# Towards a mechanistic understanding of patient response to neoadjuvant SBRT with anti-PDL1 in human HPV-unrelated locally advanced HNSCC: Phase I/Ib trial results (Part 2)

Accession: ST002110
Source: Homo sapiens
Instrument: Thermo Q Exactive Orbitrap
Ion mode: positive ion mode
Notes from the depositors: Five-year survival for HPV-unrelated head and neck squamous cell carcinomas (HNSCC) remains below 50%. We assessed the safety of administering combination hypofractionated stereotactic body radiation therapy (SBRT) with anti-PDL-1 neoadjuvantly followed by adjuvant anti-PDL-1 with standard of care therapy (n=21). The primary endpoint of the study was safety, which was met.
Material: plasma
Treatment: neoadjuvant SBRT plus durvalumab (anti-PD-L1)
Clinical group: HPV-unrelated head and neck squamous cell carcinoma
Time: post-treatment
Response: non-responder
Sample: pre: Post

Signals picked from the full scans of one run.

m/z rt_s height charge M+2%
598.836 38 2.6e6 1 15
294.939 38 2.6e6 1 -
582.862 38 2.4e6 - -
175.119 38 2.2e6 1 -
666.823 38 2.1e6 1 14
498.900 38 2.0e6 - -
650.849 38 1.8e6 - -
734.810 38 1.5e6 - -
682.797 38 1.5e6 - -
750.785 38 1.2e6 1 -
718.837 38 1.2e6 - -
566.888 38 1.2e6 - -
191.077 38 1.0e6 - -
802.798 38 9.8e5 - -
818.772 38 9.0e5 - -
870.785 38 8.0e5 - -
634.875 38 7.8e5 - -
786.824 38 7.5e5 - -
886.759 38 6.7e5 - -
189.160 38 5.9e5 - -
834.746 38 5.8e5 - -
702.863 38 5.5e5 - -
207.050 38 5.4e5 - -
854.812 38 4.7e5 - -
954.747 38 4.1e5 - -
177.061 38 4.1e5 - -
902.733 38 4.0e5 - -
301.141 38 4.0e5 - -
79.990 38 3.9e5 - -
242.925 38 3.9e7 1 7
122.924 38 2.4e7 1 15
258.899 38 2.0e7 1 14
106.950 38 7.9e6 - -
274.873 38 7.7e6 1 19
394.874 38 6.7e6 1 13
174.938 38 6.3e6 - -
462.861 38 6.0e6 1 14
310.912 38 5.7e6 1 7
190.912 38 5.5e6 - -
326.886 38 5.1e6 1 14
478.835 38 3.1e6 - -
410.847 38 3.0e6 - -
546.822 38 2.0e6 - -
342.860 38 1.9e6 - -
614.810 38 1.8e6 - -
206.886 38 1.1e6 - -
494.809 38 9.6e5 - -
766.759 38 8.2e5 - -
562.796 38 7.7e5 - -
698.772 38 7.3e5 - -
630.784 38 7.1e5 - -
192.910 38 7.0e5 - -
426.821 38 6.9e5 - -
290.847 38 6.8e5 - -
480.833 38 6.3e5 - -
412.845 38 6.1e5 - -
108.949 38 6.0e5 - -
381.025 38 5.9e5 - -
464.987 38 5.2e5 - -
548.820 38 4.5e5 - -
344.858 38 4.3e5 - -
449.012 38 4.3e5 - -
176.936 38 4.2e5 - -
418.981 38 4.1e5 - -
616.808 38 3.7e5 - -
234.074 39 2.4e6 1 6
368.871 39 2.1e6 - -
452.832 39 1.9e6 - -
436.858 39 1.7e6 - -
396.999 39 8.8e5 - -
572.833 39 6.7e5 - -
656.794 39 5.7e5 - -
724.781 39 4.8e5 - -
412.973 39 4.7e5 - -
640.819 39 4.2e5 - -
197.101 39 3.8e5 - -
496.810 39 3.6e5 - -
232.896 39 1.0e7 - -
248.870 39 7.8e6 - -
216.923 39 5.5e6 - -
264.844 39 4.9e6 - -
234.894 39 3.9e6 - -
218.100 39 1.3e6 - -
104.107 39 2.9e7 1 -
112.896 39 1.3e7 - -
96.922 39 1.1e7 - -
114.893 39 6.2e6 - -
98.919 39 3.3e6 - -
191.040 39 3.1e6 - -
169.058 39 2.7e6 - -
207.014 39 2.4e6 - -
156.042 39 2.3e6 - -
140.068 39 1.8e6 - -
116.891 39 6.2e5 - -
222.988 39 4.8e5 - -
180.904 39 4.8e5 - -
164.029 39 4.1e5 - -
162.112 40 1.6e8 1 1
203.052 40 2.3e7 1 -
219.026 40 1.4e7 1 7
147.076 40 1.3e7 1 -
90.055 40 1.3e7 - -
80.948 40 8.2e6 - -
196.118 40 7.6e6 1 -
130.050 40 7.1e6 1 -
82.945 40 2.9e6 - -
120.065 40 2.8e6 - -
185.032 40 2.2e6 - -
148.060 40 1.4e6 - -
176.103 40 1.3e6 - -
170.854 40 1.3e6 - -
172.851 40 9.6e5 - -
76.039 40 9.4e5 - -
159.076 40 9.0e5 - -
138.906 40 9.0e5 - -
154.880 40 7.4e5 - -
118.061 40 7.1e5 - -
84.044 40 7.1e5 - -
454.958 40 6.1e5 - -
170.092 40 6.0e5 - -
198.085 40 5.4e5 - -
106.050 40 5.0e5 - -
151.048 40 4.7e5 - -
470.932 40 4.3e5 - -
133.061 40 3.6e5 - -
114.066 40 2.6e7 1 -
353.035 40 1.2e7 1 6
337.061 40 1.1e7 1 -
76.076 40 5.4e6 - -
375.017 40 4.7e6 - -
359.043 40 2.9e6 1 -
369.009 40 2.8e6 - -
74.060 40 2.5e6 - -
390.991 40 2.2e6 - -
432.976 40 1.6e6 - -
448.950 40 1.1e6 - -
417.002 40 8.5e5 - -
214.059 40 7.2e5 - -
392.989 40 3.5e5 - -
132.077 40 1.7e7 1 1
129.066 40 6.5e6 1 -
80.049 40 2.8e6 - -
146.117 40 2.5e6 - -
667.108 40 2.2e6 1 -
651.134 40 1.6e6 - -
74.096 40 1.1e6 - -
661.101 40 1.1e6 - -
122.027 40 7.6e5 - -
239.063 40 7.6e5 - -
191.102 40 7.3e5 - -
257.074 40 5.0e5 - -
276.119 40 4.9e5 - -
943.224 40 4.6e5 - -
255.036 40 4.2e5 - -
315.079 41 2.8e8 1 2
331.053 41 1.1e8 1 6
629.152 41 6.4e6 1 6
205.118 41 6.2e6 1 -
645.126 41 5.5e6 1 10
102.066 41 6.3e5 - -
121.072 41 5.9e5 - -
293.097 41 1.5e9 1 2
116.070 41 6.4e7 1 -
249.108 41 2.0e7 1 -
235.092 41 1.2e7 1 2
607.170 41 5.2e6 1 7
217.082 41 4.5e6 1 -
70.065 41 3.4e6 - -
279.118 41 2.8e6 1 -
623.144 41 2.4e6 1 10
104.070 41 2.0e6 - -
915.234 41 1.8e6 1 14
899.260 41 1.2e6 1 -
175.108 41 8.1e5 - -
139.050 41 6.1e5 - -
146.044 41 5.6e5 - -
937.215 41 3.7e5 - -
354.011 41 3.5e5 - -
118.086 41 8.4e7 1 8
132.102 41 5.7e7 1 -
204.123 41 3.5e7 1 1
160.060 41 2.3e7 1 1
72.081 41 1.9e7 1 -
86.096 41 1.7e7 1 -
166.086 41 1.5e7 1 -
130.086 41 1.2e7 1 -
132.066 41 1.2e7 1 -
182.081 41 9.5e6 1 -
585.188 41 6.9e6 1 4
150.058 41 5.6e6 1 -
169.036 41 5.4e6 - -
247.092 41 4.1e6 - -
144.102 41 4.0e6 1 -
229.154 41 3.7e6 1 -
144.982 41 3.6e6 - -
160.133 41 3.3e6 - -
148.097 41 2.9e6 - -
136.076 41 2.9e6 - -
192.159 41 2.8e6 - -
137.046 41 2.4e6 - -
165.055 41 2.2e6 - -
218.138 41 2.0e6 - -
307.112 41 2.0e6 - -
877.279 41 1.9e6 1 -
263.124 41 1.7e6 - -
133.032 41 1.7e6 - -
119.016 41 1.7e6 - -
102.128 41 1.5e6 - -
88.039 41 1.4e6 - -
146.980 41 1.3e6 - -
186.112 41 1.3e6 - -
215.016 41 1.1e6 - -
186.539 41 1.1e6 - -
232.154 41 8.4e5 - -
123.044 41 7.9e5 - -
173.092 41 7.2e5 - -
148.043 41 6.6e5 - -
153.066 41 6.0e5 - -
158.117 41 5.8e5 - -
152.071 41 5.6e5 - -
241.154 41 5.6e5 - -
175.031 41 5.1e5 - -
224.128 41 4.8e5 - -
230.095 41 4.8e5 - -
147.044 41 4.2e5 - -
119.049 41 3.7e5 - -
189.123 41 3.6e5 - -
188.071 42 4.1e6 1 -
102.053 42 7.0e5 - -
192.069 42 4.7e5 - -
136.043 42 4.0e5 - -
172.133 42 7.9e6 1 -
205.097 42 3.6e6 1 -
143.081 42 1.2e6 - -
154.123 42 1.1e6 - -
233.113 42 9.2e5 - -
177.087 42 5.7e5 - -
660.082 42 5.6e5 - -
318.087 42 5.5e5 - -
375.017 42 9.5e5 - -
367.990 42 8.1e5 - -
102.034 42 7.3e5 - -
676.055 42 5.0e5 1 -
383.964 42 4.8e5 - -
390.991 42 4.4e5 - -
80.948 42 3.9e5 - -
212.143 43 5.4e5 - -
84.064 44 8.3e5 - -
102.055 44 2.5e6 - -
170.096 44 1.0e6 - -
98.984 44 6.1e5 - -
85.084 44 8.7e5 - -
146.027 44 7.1e5 - -
114.055 44 5.6e5 - -
150.058 45 1.1e6 - -
148.097 45 3.9e5 - -
175.012 46 4.9e5 - -
674.077 46 3.5e5 1 -
83.060 46 2.2e7 - -
84.081 46 1.6e7 - -
74.060 46 7.4e6 1 -
930.190 46 1.2e6 1 -
641.108 46 8.7e5 - -
952.172 46 6.0e5 - -
94.045 46 4.2e5 - -
642.106 46 9.7e5 1 19
189.087 47 6.8e6 1 -
187.071 47 1.2e6 - -
317.056 48 7.7e5 - -
88.076 49 1.0e6 - -
76.076 49 7.4e5 - -
117.102 49 4.4e5 - -
131.081 51 7.9e5 - -
204.123 51 6.3e5 1 -
169.036 51 5.2e5 - -
150.058 52 8.1e5 - -
137.046 52 6.8e5 - -
210.061 52 3.7e5 - -
182.081 53 1.4e6 1 -
136.076 53 6.4e5 - -
638.099 53 1.7e6 1 -
342.015 53 7.9e5 - -
349.017 54 2.5e6 - -
351.012 54 7.9e5 - -
350.015 56 3.6e6 - -
132.102 58 6.6e6 1 -
86.096 58 2.2e6 1 -
346.009 60 8.1e6 - -
381.986 64 1.2e6 1 30
344.013 64 5.1e5 - -
174.957 65 6.0e5 - -
153.066 65 3.6e5 - -
347.012 66 8.1e5 - -
79.042 69 3.9e5 - -
371.020 70 1.4e6 - -
143.040 70 6.1e5 - -
158.003 70 5.0e5 - -
80.049 70 3.1e6 - -
102.091 71 1.8e6 - -
82.065 71 1.2e6 - -
85.076 71 5.4e5 - -
337.014 71 4.6e5 - -
131.534 74 7.0e5 - -
126.972 85 6.4e5 - -
139.982 87 4.6e5 - -
99.512 89 1.9e6 - -
113.964 89 1.0e6 - -
98.512 89 9.9e5 - -
100.510 89 7.4e5 - -
134.972 89 4.3e5 - -
102.091 91 1.5e6 1 -
162.967 91 6.6e5 - -
141.959 91 5.7e5 - -
79.021 91 4.8e5 - -
166.086 91 3.6e6 1 -
120.081 91 1.8e6 1 -
144.957 96 9.3e5 - -
102.128 101 1.5e6 1 -
194.117 101 7.5e5 - -
158.961 101 6.0e5 - -
121.966 103 3.7e6 - -
100.011 103 3.0e6 - -
123.964 103 1.6e6 - -
116.962 103 1.1e6 - -
175.955 103 1.1e6 - -
149.023 103 9.9e5 - -
115.964 103 9.4e5 - -
153.139 103 9.0e5 - -
200.972 103 5.1e5 1 -
199.988 103 5.1e5 - -
195.123 103 5.1e5 - -
181.072 103 4.6e5 - -
128.951 103 4.0e5 - -
144.982 103 7.2e7 1 45
185.983 103 5.9e6 1 -
139.988 103 5.7e6 1 13
184.985 103 3.3e6 - -
103.955 103 3.2e6 - -
163.133 103 1.5e6 1 -
105.954 103 1.3e6 - -
232.154 103 1.3e6 - -
186.981 103 1.2e6 - -
279.159 103 1.0e6 1 -
167.998 103 9.4e5 - -
195.993 103 9.1e5 - -
174.957 103 8.9e5 - -
189.980 103 8.5e5 - -
223.988 103 7.9e5 - -
140.996 103 4.9e5 - -
145.979 103 4.3e5 - -
150.128 103 4.2e5 - -
176.953 103 4.1e5 - -
191.978 103 4.0e5 - -
172.956 103 3.7e5 - -
185.128 104 2.6e6 1 -
227.079 104 8.2e5 - -
239.148 104 6.0e5 - -
308.019 104 5.8e5 - -
172.133 104 8.3e7 1 -
188.070 104 5.7e7 1 -
205.097 104 4.7e7 1 -
154.123 104 1.1e7 1 -
146.060 104 2.6e6 1 -
159.092 104 1.5e6 1 -
144.081 104 1.2e6 - -
137.096 104 9.5e5 - -
132.081 104 8.3e5 - -
118.065 104 7.6e5 - -
307.022 104 4.8e5 - -
130.065 104 4.7e5 - -
170.060 104 4.5e5 - -
155.107 104 4.4e5 - -
261.144 104 4.0e5 - -
550.098 104 3.8e5 - -
152.071 104 4.2e6 1 -
158.118 104 6.8e5 - -
247.144 105 8.4e6 1 -
157.988 105 3.7e6 - -
140.986 105 3.4e6 - -
246.170 105 2.6e6 - -
141.983 105 2.1e6 - -
154.990 105 2.0e6 - -
227.175 105 8.2e5 1 -
79.042 105 5.4e5 - -
100.076 105 5.0e5 - -
388.254 105 3.6e5 - -
182.985 105 1.4e6 - -
280.154 105 4.4e5 - -
84.081 105 4.8e7 1 -
80.049 105 4.7e6 1 -
82.065 105 2.3e6 1 -
160.133 105 1.4e6 - -
241.203 105 5.6e5 - -
135.102 105 4.3e5 - -
212.118 106 6.8e6 1 -
265.118 106 3.9e6 1 -
340.259 106 8.6e5 - -
114.091 106 7.9e5 - -
737.619 106 4.7e5 - -
943.154 106 4.1e5 - -
